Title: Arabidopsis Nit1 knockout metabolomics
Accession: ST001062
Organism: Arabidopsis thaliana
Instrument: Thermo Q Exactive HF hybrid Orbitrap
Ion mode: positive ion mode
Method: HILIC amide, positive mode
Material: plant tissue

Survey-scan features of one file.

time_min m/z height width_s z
8.72 232.202 3.4e6 3 -
8.72 373.181 2.1e6 3 -
8.72 247.177 1.2e6 4 -
8.72 218.066 1.1e6 3 -
8.73 88.076 5.2e6 2 -
8.73 280.085 4.9e6 3 1
8.73 72.081 1.5e6 6 -
8.73 441.156 1.0e6 3 -
8.74 280.144 3.7e6 2 2
8.74 118.086 2.6e6 19 -
8.74 261.156 1.5e6 3 -
8.74 288.203 1.4e6 3 -
8.74 291.130 6.0e6 3 1
8.74 391.159 1.6e6 3 -
8.74 456.163 1.5e6 3 -
8.74 275.172 1.2e6 4 -
8.74 215.151 1.2e6 2 -
8.74 315.101 1.2e6 4 -
8.75 171.149 5.3e6 3 1
8.75 202.167 2.7e6 3 1
8.75 163.133 2.3e6 72 -
8.75 189.173 2.1e6 3 -
8.76 301.170 2.4e6 4 1
8.76 141.000 1.7e6 7 -
8.76 164.092 6.8e6 3 1
8.76 88.076 5.4e6 14 1
8.76 431.120 2.0e6 3 -
8.76 277.140 1.4e6 4 -
8.76 244.202 1.3e6 3 -
8.76 198.053 9.4e5 3 -
8.77 282.119 4.5e6 9 -
8.77 238.045 1.5e6 3 -
8.77 425.117 1.1e6 2 -
8.77 238.092 8.2e5 3 -
8.78 309.130 4.2e6 3 -
8.78 221.114 4.1e6 2 -
8.78 277.187 3.5e6 3 1
8.78 252.108 2.8e6 3 1
8.78 74.097 2.5e6 18 -
8.78 280.103 2.1e6 2 -
8.78 279.169 1.4e6 3 2
8.78 234.098 1.1e6 2 -
8.78 124.087 1.1e6 3 -
8.78 254.019 8.1e5 3 -
8.78 322.107 8.1e5 2 -
8.79 106.050 4.3e6 3 -
8.79 132.126 1.7e6 1 -
8.79 246.061 1.5e6 5 -
8.79 172.072 9.3e5 1 -
8.81 261.251 3.4e6 6 -
8.81 360.151 2.1e6 10 -
8.81 248.208 2.0e6 6 -
8.81 73.084 1.1e6 4 -
8.81 131.543 6.9e6 2 -
8.81 66.068 2.8e6 1 -
8.82 178.036 5.0e6 4 -
8.82 129.313 5.0e6 2 1
8.82 132.984 4.7e6 3 -
8.82 615.242 3.1e6 2 -
8.82 189.173 1.7e6 4 -
8.82 97.076 5.2e6 6 -
8.82 132.399 1.3e6 3 -
8.82 577.469 1.2e6 6 -
8.82 129.877 1.1e6 4 -
8.83 132.982 4.2e6 6 -
8.83 129.315 4.2e6 5 -
8.83 115.100 2.7e6 5 -
8.84 433.265 1.8e6 3 -
8.84 153.111 1.8e6 2 -
8.85 131.158 5.8e6 3 -
8.85 162.076 3.2e6 7 -
8.85 173.021 1.9e6 4 -
8.86 180.087 2.4e6 6 -
8.86 73.064 1.1e6 5 -
8.87 333.273 4.2e6 3 -
8.87 299.225 1.3e6 6 -
8.88 297.228 3.9e6 4 -
8.89 348.071 3.4e6 5 -
8.90 158.027 5.9e6 4 -
8.90 151.626 1.2e6 4 -
8.92 100.076 6.9e6 2 -
8.92 301.115 2.0e6 2 -
8.92 146.165 1.2e6 7 -
8.92 130.719 1.1e6 3 -
8.92 204.148 1.0e6 3 -
8.92 187.144 9.0e5 4 -
8.93 161.140 3.4e6 3 -
8.93 116.071 1.8e6 9 -
8.93 277.187 1.4e6 4 -
8.93 244.202 1.2e6 2 -
8.93 147.067 1.1e6 15 -
8.93 287.135 1.1e6 7 -
8.94 471.104 4.4e6 3 1
8.94 170.093 4.3e6 7 1
8.94 118.086 2.6e6 8 -
8.95 219.098 6.8e6 3 1
8.95 337.125 3.3e6 3 1
8.95 131.155 8.5e5 4 -
8.96 289.151 3.1e6 5 1
8.96 615.176 2.4e6 3 1
8.96 77.021 1.5e6 3 -
8.96 256.130 1.3e6 9 -
8.96 77.022 8.4e5 3 -
8.96 179.049 8.0e5 3 -
8.96 174.160 6.0e6 3 1
8.96 258.110 3.6e6 9 1
8.96 330.073 2.9e6 5 1
8.96 286.114 1.6e6 3 -
8.96 171.149 1.2e6 7 -
8.96 252.108 9.6e5 5 -
8.96 346.048 9.5e5 5 -
8.96 176.103 9.3e5 7 -
8.97 130.050 6.9e6 2 -
8.97 251.070 3.5e6 3 1
8.97 288.229 9.8e5 4 -
8.97 189.173 9.2e5 7 -
8.97 218.114 8.4e5 2 -
8.98 219.171 5.8e6 4 1
8.99 88.076 5.3e6 2 -
8.99 231.098 4.6e6 4 1
8.99 205.082 4.3e6 6 1
8.99 325.044 1.8e6 3 1
8.99 353.156 1.6e6 6 1
9.00 118.065 1.9e6 37 -
9.00 287.183 1.2e6 4 -
9.00 746.237 1.1e6 3 1
9.01 199.132 2.7e6 4 2
9.01 74.097 2.1e6 7 -
9.01 245.090 9.1e5 3 -
9.02 258.145 3.3e6 4 1
9.02 266.075 1.8e6 3 -
9.02 61.022 1.2e6 3 -
9.02 164.074 9.4e5 10 -
9.02 282.049 7.9e5 3 -
9.03 88.076 5.1e6 12 1
9.03 291.119 5.1e6 7 1
9.03 206.152 4.8e6 4 2
9.03 187.072 4.8e6 2 -
9.03 170.058 2.8e6 7 1
9.03 273.108 1.7e6 8 1
9.03 77.281 1.4e6 7 -
9.03 77.282 8.3e5 7 -
9.03 156.042 8.0e5 6 -
9.04 118.086 2.5e6 12 -
9.04 247.177 1.3e6 3 -
9.05 339.109 1.8e6 3 -
9.06 88.039 4.6e6 2 -
9.06 353.124 2.9e6 3 -
9.06 492.196 2.4e6 3 1
9.06 206.055 1.8e6 4 -
9.07 116.034 6.9e6 1 1
9.07 304.151 3.6e6 2 -
9.07 166.071 1.1e6 3 -
9.07 125.000 5.4e6 4 -
9.07 321.130 4.7e6 2 -
9.07 185.071 3.9e6 5 -
9.07 119.053 2.2e6 3 -
9.07 136.057 2.2e6 3 -
9.07 86.097 2.0e6 5 -
9.07 187.162 1.8e6 4 -
9.07 181.060 1.8e6 4 -
9.07 91.783 1.5e6 3 -
9.07 104.107 1.4e6 3 -
9.07 175.119 1.3e6 10 -
9.07 222.029 1.3e6 3 -
9.07 262.051 1.1e6 2 -
9.07 550.206 1.0e6 3 -
9.07 91.785 9.0e5 3 -
9.08 74.024 5.5e6 4 1
9.08 91.058 3.5e6 3 -
9.08 296.161 1.6e6 2 -
9.08 244.202 1.4e6 2 -
9.08 135.042 8.7e5 2 -
9.09 289.224 1.8e6 2 -
9.09 97.076 1.1e6 3 -
9.09 78.547 1.1e6 2 -
9.09 185.128 6.2e6 3 2
9.09 72.081 5.9e6 3 -
9.09 60.056 1.7e6 2 -
9.09 66.068 1.7e6 2 -
9.09 129.314 1.0e6 2 -
9.10 184.118 2.6e6 5 -
9.10 132.982 1.0e6 2 -
9.11 369.250 6.1e6 3 1
9.11 98.984 5.7e6 2 -
9.11 323.109 2.6e6 2 -
9.11 359.228 1.6e6 1 -
9.11 183.390 1.3e6 4 -
9.11 233.655 8.7e5 3 -
9.11 273.108 4.8e6 4 1
9.11 77.281 3.2e6 4 -
9.11 261.054 2.9e6 2 -
9.11 142.027 2.6e6 9 -
9.11 77.282 2.0e6 4 -
9.11 163.071 1.7e6 2 -
9.11 219.098 1.4e6 12 -
9.11 183.387 9.2e5 4 -
9.11 307.114 7.9e5 3 -
9.12 343.234 1.8e6 3 -
9.12 174.160 8.5e5 2 -
9.13 300.119 6.1e6 4 1
9.13 172.121 3.3e6 2 2
9.13 102.128 1.0e6 18 -
9.13 222.061 7.9e5 4 -
9.13 358.211 8.1e5 2 -
9.14 196.961 8.2e5 3 -
9.15 258.156 2.0e6 3 -
9.15 190.132 1.6e6 2 -
9.15 188.151 9.7e5 2 -
9.15 372.201 9.3e5 2 -
9.15 252.108 3.1e6 3 -
9.15 270.101 1.0e6 2 -
9.15 342.140 8.9e5 4 -
9.16 360.151 1.7e6 4 -
9.17 130.086 6.4e6 3 1
9.17 321.130 6.2e6 2 1
9.17 190.157 3.7e6 3 -
9.17 84.081 2.2e6 2 -
9.17 128.071 7.1e6 2 1
9.17 276.119 2.8e6 3 -
9.17 233.161 1.3e6 3 -
9.18 238.092 5.1e6 8 1
9.18 259.093 4.4e6 8 1
9.18 180.088 2.0e6 2 -
9.18 256.130 1.3e6 13 -
9.19 184.028 1.6e6 3 -
9.19 266.088 1.2e6 5 -
9.19 395.130 1.2e6 4 -
9.20 124.096 1.2e6 2 -
9.20 244.166 1.1e6 2 -
9.22 88.076 4.6e6 2 1
9.22 434.187 2.9e6 3 1
9.22 173.140 1.2e6 4 -
9.22 256.085 5.9e6 2 1
9.22 177.087 2.8e6 4 -
9.22 439.143 1.3e6 2 -
9.22 293.107 1.2e6 5 -
9.22 232.082 1.0e6 7 -
9.22 262.104 8.3e5 2 -
9.23 118.086 2.7e6 3 1
9.23 492.193 1.6e6 3 1
9.24 260.172 1.8e6 3 1
9.24 214.078 8.1e5 11 -
9.25 156.077 1.2e6 3 -
9.26 88.076 5.2e6 9 -
9.26 275.135 4.0e6 3 1
9.26 102.055 1.8e6 10 -
9.26 106.050 1.5e6 3 -
9.26 184.066 1.5e6 3 -
9.26 235.093 1.5e6 5 -
9.26 305.146 1.3e6 5 1
9.26 247.140 1.2e6 4 -
9.26 282.119 9.0e5 5 -
9.26 77.527 8.9e5 5 -
9.26 234.109 7.9e5 2 -
9.27 263.088 5.0e6 11 1
9.27 293.098 3.4e6 8 1
9.27 367.140 1.3e6 6 -
9.27 120.066 9.3e5 9 -
9.27 204.087 3.8e6 3 1
9.27 263.172 3.3e6 4 1
9.27 338.156 2.3e6 4 1
9.27 470.144 8.0e5 3 -
9.28 364.118 2.2e6 2 -
9.28 431.262 8.2e5 3 -
9.29 307.096 2.5e6 2 -
9.30 295.060 2.2e6 3 1
9.31 166.672 8.3e5 4 -
9.31 161.536 8.1e5 5 -
9.32 165.074 4.2e6 4 -
9.32 74.060 2.7e6 5 -
9.32 74.024 1.9e6 4 -
9.32 163.498 9.3e5 2 -
9.32 164.653 8.8e5 2 -
9.32 205.082 6.0e6 4 1
9.32 347.141 1.8e6 4 1
9.34 164.081 3.2e6 4 -
9.34 84.045 3.1e6 16 -
9.34 111.055 9.5e5 6 -
9.34 157.075 1.9e6 6 -
9.34 106.050 1.6e6 6 -
9.34 178.059 1.1e6 3 -
9.35 147.067 9.1e5 13 -
9.36 309.130 5.6e6 2 1
9.36 170.093 4.8e6 3 1
9.36 88.076 4.7e6 8 -
9.36 103.059 4.2e6 2 -
9.36 295.114 1.7e6 3 -
9.36 367.140 1.2e6 2 -
9.36 259.129 1.1e6 2 -
9.36 258.110 1.1e6 3 -
9.36 256.129 9.3e5 2 -
9.36 90.055 8.1e5 2 -
9.37 277.151 3.5e6 2 -
9.37 343.124 2.5e6 2 -
9.37 307.198 1.6e6 2 -
9.37 248.197 1.0e6 5 -
9.38 130.098 5.3e6 1 1
9.39 87.079 9.7e5 3 -
9.39 73.064 8.8e5 3 -
9.39 173.189 8.4e5 4 -
9.40 177.986 3.3e6 3 -
9.40 172.321 3.2e6 3 -
9.40 697.455 2.4e6 3 -
9.40 112.087 1.5e6 9 -
9.40 60.056 1.1e6 4 -
9.41 174.484 4.4e6 3 -
9.41 175.759 4.3e6 2 -
9.41 70.065 4.5e6 4 -
9.41 175.757 2.8e6 3 -
9.41 87.306 2.2e6 3 -
9.41 114.103 2.1e6 11 -
9.41 174.481 1.9e6 2 -
9.41 157.108 1.8e6 4 -
9.41 172.324 1.6e6 5 -
9.41 87.307 1.2e6 3 -
9.41 621.319 9.9e5 3 -
9.41 621.458 9.8e5 3 -
9.41 177.082 9.0e5 4 -
9.42 197.101 1.4e6 6 -
9.42 85.076 1.1e6 3 -
9.42 113.071 1.0e6 6 -
9.42 292.198 9.4e5 8 -
9.42 698.457 8.5e5 3 -
9.43 205.130 8.7e5 3 -
9.44 359.189 1.4e6 8 -
9.45 109.029 5.6e6 3 -
9.46 243.027 2.6e6 3 -
9.46 260.053 8.6e5 3 -
9.47 522.203 4.9e6 3 1
9.49 100.076 7.1e6 4 -
9.49 350.229 3.7e6 3 -
9.49 351.213 2.8e6 4 1
9.49 244.093 1.8e6 3 -
9.49 246.181 1.3e6 3 -
9.49 275.053 1.1e6 2 -
9.49 145.050 8.4e5 141 -
9.49 84.081 6.9e6 1 1
9.49 276.119 2.2e6 2 -
9.49 355.155 2.0e6 3 1
9.49 307.161 1.3e6 7 -
9.49 189.135 9.2e5 9 -
9.50 129.102 2.7e6 3 -
9.50 148.110 1.4e6 3 -
9.50 175.075 1.1e6 3 -
9.51 304.223 3.4e6 4 1
9.51 221.150 1.8e6 6 -
9.51 786.165 9.1e5 2 -
9.51 289.151 8.3e5 3 -
9.53 411.272 7.0e6 6 -
9.53 70.065 5.3e6 1 1
9.53 318.203 1.5e6 3 1
9.53 293.234 1.0e6 4 -
9.54 88.076 5.1e6 6 -
9.54 393.235 4.2e6 2 1
9.54 118.086 2.8e6 10 -
9.54 203.103 2.7e6 2 -
9.55 134.094 2.5e6 3 -
9.55 412.275 1.4e6 6 -
9.55 97.076 1.3e6 4 -
9.55 74.060 1.2e6 89 -
9.55 265.187 1.1e6 2 -
9.55 316.164 9.6e5 4 -
9.56 409.230 1.2e6 3 -
9.56 146.165 5.1e6 12 1
9.56 301.224 4.6e6 3 1
9.56 260.053 3.0e6 3 -
9.56 273.120 1.6e6 5 -
9.57 98.984 1.3e6 5 -
9.58 278.064 1.5e6 4 -
9.59 74.097 2.2e6 13 -
9.59 247.140 1.4e6 3 -
9.60 204.135 4.3e6 3 1
9.60 73.294 1.3e6 5 -
9.60 375.199 1.0e6 2 -
9.60 264.192 9.4e5 3 -
9.60 73.295 8.5e5 5 -
9.60 522.204 8.2e5 3 -
9.61 261.037 3.6e6 6 1
9.61 237.016 1.2e6 3 -
9.61 219.005 9.1e5 3 -
9.61 437.225 8.7e5 3 1
9.61 273.037 8.3e5 4 -
9.61 262.104 2.5e6 3 1
9.61 424.102 2.4e6 3 1
9.61 275.124 8.5e5 3 -
9.62 88.076 5.2e6 7 -
9.62 358.161 1.2e6 2 -
9.62 435.137 9.7e5 3 1
9.63 318.130 6.1e6 8 1
9.63 235.129 1.0e6 5 -
9.64 378.116 1.6e6 3 1
9.64 138.089 8.6e5 4 -
9.64 130.050 4.4e6 5 -
9.66 360.150 1.5e6 3 1
9.66 286.140 1.8e6 2 1
9.66 264.192 8.4e5 3 -
9.67 74.097 2.3e6 8 -
9.67 119.082 1.6e6 6 -
9.67 279.155 8.6e5 3 -
